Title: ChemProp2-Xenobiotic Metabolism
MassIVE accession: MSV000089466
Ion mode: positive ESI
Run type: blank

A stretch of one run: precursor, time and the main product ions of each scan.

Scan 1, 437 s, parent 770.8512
	57.0707 5
	74.0971 30
	90.9772 59
	158.9643 56
	226.9516 100
	294.9384 4
	303.3329 6
	362.9274 10

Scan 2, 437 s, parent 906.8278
	74.0972 5
	80.9484 3
	90.9772 43
	156.2059 3
	158.9642 45
	226.9515 100
	226.9769 5
	265.9603 3
	294.9379 6
	303.3252 5
	362.9277 18
	430.9135 8
	595.0211 3
	659.0214 3
	689.4135 3
	729.9079 3

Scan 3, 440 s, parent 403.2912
	74.0971 100
	80.9484 13
	82.9452 7
	90.9770 6
	129.9874 4
	147.1850 4
	183.1620 7
	185.1590 5
	188.7708 2
	217.2337 16
	303.3271 3

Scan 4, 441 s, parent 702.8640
	74.0970 11
	90.9771 70
	129.9879 2
	158.9641 65
	219.0645 6
	226.9514 100
	294.9388 3
	362.9247 5

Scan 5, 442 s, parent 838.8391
	74.0970 18
	90.9772 43
	129.9873 2
	158.9642 47
	226.9516 100
	294.9390 6
	362.9264 20
	363.7294 2
	430.9121 6

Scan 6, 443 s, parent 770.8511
	57.0704 3
	74.0971 19
	90.9771 59
	129.9879 4
	158.9642 61
	226.9515 100
	294.9391 4
	303.3232 4
	362.9274 9

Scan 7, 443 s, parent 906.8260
	74.0971 5
	78.0030 3
	80.0867 2
	90.9772 45
	129.9877 3
	158.9643 46
	226.9515 100
	226.9768 5
	294.9381 6
	303.3216 10
	362.9252 22
	430.9125 7
	545.9977 3
	619.5657 3
	821.4816 3

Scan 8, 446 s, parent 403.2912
	62.9824 3
	74.0971 100
	80.9485 15
	82.9452 6
	90.9771 7
	129.9879 4
	147.1854 6
	159.0584 2
	172.0301 2
	183.1622 11
	185.1593 4
	303.3387 3

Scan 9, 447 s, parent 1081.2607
	80.9483 9
	90.9775 12
	158.9647 10
	201.0152 5
	207.0854 5
	216.9228 11
	226.9516 14
	303.3394 11
	312.7457 5
	363.9282 5
	466.5528 5
	561.5521 5
	815.5660 5
	862.6400 6
	1081.2563 100

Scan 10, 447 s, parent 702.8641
	74.0971 9
	90.9772 62
	158.9641 61
	226.9515 100
	294.9390 2
	303.3231 3
	362.9280 6

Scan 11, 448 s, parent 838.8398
	74.0972 12
	90.9772 44
	129.9877 2
	143.8969 2
	158.9643 51
	226.9516 100
	294.9382 6
	303.3345 8
	362.9263 18
	430.9129 6

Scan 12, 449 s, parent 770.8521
	57.0707 3
	74.0971 23
	75.1003 3
	90.9772 61
	129.9876 2
	158.9641 58
	226.9516 100
	294.9417 3
	362.9254 11

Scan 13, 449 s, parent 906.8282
	74.0971 4
	77.9954 2
	90.9772 42
	129.9882 3
	158.9643 46
	199.1413 3
	226.9516 100
	253.9331 2
	265.9633 2
	294.9387 7
	303.3416 4
	362.9253 21
	430.9140 8
	709.6092 2

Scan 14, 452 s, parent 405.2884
	74.0971 100
	75.1005 4
	80.9482 11
	82.9451 14
	90.9770 8
	156.0544 4
	178.2045 5
	185.1593 9
	310.1826 5

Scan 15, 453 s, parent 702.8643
	90.9771 75
	158.9642 66
	226.9514 100
	294.9386 2
	362.9265 5

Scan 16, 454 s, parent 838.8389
	90.9771 50
	158.9641 51
	226.9514 100
	294.9388 5
	362.9261 19
	430.9134 6

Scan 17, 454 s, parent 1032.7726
	80.9485 19
	90.9772 39
	158.9642 43
	216.9229 60
	226.9516 100
	284.9098 3
	294.9400 3
	352.8976 30
	362.9266 15
	420.8846 25
	430.9143 9
	488.8728 5

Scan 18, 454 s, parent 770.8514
	90.9771 62
	158.9641 58
	226.9513 100
	294.9390 3
	362.9262 11
	430.9129 2

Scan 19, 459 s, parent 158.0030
	75.9360 3
	78.9976 12
	97.0080 32
	106.9923 31
	116.9617 4
	120.0240 2
	125.0027 100
	130.0081 3
	134.9725 5
	148.0185 8

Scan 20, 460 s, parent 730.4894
	74.0971 100
	80.9489 4
	89.0487 3
	143.1316 3
	147.1857 12
	183.1623 87
	185.1586 22
	195.8874 4
	241.9038 4
	242.1267 3
	291.8261 4
	292.2289 5
	303.3339 5
	408.1953 4
	615.8990 4

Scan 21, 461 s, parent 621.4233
	74.0971 100
	147.1855 10
	183.1624 61
	185.1594 15
	222.9453 3

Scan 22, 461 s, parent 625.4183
	74.0971 100
	138.0616 5
	147.1853 12
	183.1625 27
	185.1594 33
	243.0537 4
	269.9095 4

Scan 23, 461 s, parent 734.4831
	64.0744 3
	74.0971 100
	78.9928 3
	147.1855 10
	183.1626 61
	185.1594 51
	294.2250 4
	563.3101 4

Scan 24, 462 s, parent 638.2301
	57.0707 2
	74.0971 100
	147.1854 3
	183.1620 11
	185.1601 2
	303.3366 3
	309.0365 3
	311.0316 3

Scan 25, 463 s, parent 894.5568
	74.0971 91
	132.8561 3
	145.1131 3
	147.1858 15
	183.1624 100
	184.1652 3
	185.1594 28
	291.7553 3
	292.2286 5
	294.2252 6
	303.3137 4
	331.3383 3
	401.2942 15
	403.2911 20
	569.7893 4

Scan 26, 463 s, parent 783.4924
	74.0971 100
	147.1860 12
	174.8533 5
	183.1626 98
	185.1591 21
	292.2288 11
	401.2940 9
	494.5466 6

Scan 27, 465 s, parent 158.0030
	72.0813 3
	78.9977 11
	97.0081 31
	106.9924 27
	113.0603 3
	125.0028 100
	134.9726 2
	148.0186 6

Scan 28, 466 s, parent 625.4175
	74.0971 100
	75.1006 3
	147.1855 9
	183.1624 28
	184.1655 3
	185.1593 38

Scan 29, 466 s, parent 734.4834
	74.0971 100
	75.1003 3
	147.1856 13
	183.1624 50
	184.1658 4
	185.1593 48
	217.7771 4
	294.2253 3
	405.2903 2

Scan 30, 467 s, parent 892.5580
	74.0971 64
	147.1858 13
	183.1624 100
	185.1595 14
	292.2273 10
	401.2941 27
	403.2914 14

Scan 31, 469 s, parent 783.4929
	70.9677 3
	74.0971 95
	111.0672 3
	147.1856 17
	183.1624 100
	185.1596 16
	292.2282 5
	294.2268 3
	303.3131 8
	401.2924 13
	403.2905 8
	475.2447 3

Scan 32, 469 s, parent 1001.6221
	74.0970 52
	147.1857 14
	176.0324 3
	183.1623 100
	185.1596 11
	220.1086 11
	292.2280 8
	303.3244 4
	323.2723 4
	401.2931 35
	403.2906 13
	762.3582 4
	814.9562 4
	907.7880 4

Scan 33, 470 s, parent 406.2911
	74.0971 100
	75.1004 31
	83.0058 5
	92.9458 5
	303.3159 6
	390.3586 5

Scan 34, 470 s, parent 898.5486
	74.0971 100
	147.1856 18
	183.1624 79
	184.1676 7
	185.1594 78
	294.2264 7
	351.3258 4
	403.2896 17
	405.2880 25
	407.2838 5

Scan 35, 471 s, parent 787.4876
	74.0971 100
	85.9784 4
	147.1855 16
	183.1621 71
	185.1595 56
	303.3188 10
	303.3513 6
	399.8407 5
	403.2893 6
	559.9694 5
	639.4650 5

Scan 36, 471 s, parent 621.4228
	74.0971 100
	147.1858 10
	183.1624 53
	185.1593 12

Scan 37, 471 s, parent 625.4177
	74.0971 100
	75.1004 3
	147.1859 8
	183.1624 22
	185.1594 34

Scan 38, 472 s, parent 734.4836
	74.0971 100
	75.1002 2
	147.1857 14
	183.1624 50
	184.1664 3
	185.1594 45
	217.7709 4
	294.2261 4

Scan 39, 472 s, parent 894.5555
	74.0971 85
	147.1857 20
	183.1623 100
	184.1657 3
	185.1593 36
	292.2283 8
	294.2248 5
	401.2938 18
	403.2912 26
	405.2894 5

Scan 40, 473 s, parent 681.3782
	74.0971 73
	92.8634 5
	96.0787 11
	132.0551 100
	134.0522 49
	134.9631 4
	183.1622 17
	185.1589 13
	205.1440 18
	207.1409 6
	241.1203 8
	243.1174 12
	256.0539 5
	352.1822 7
	512.7280 4
	542.3743 5
	614.5764 4
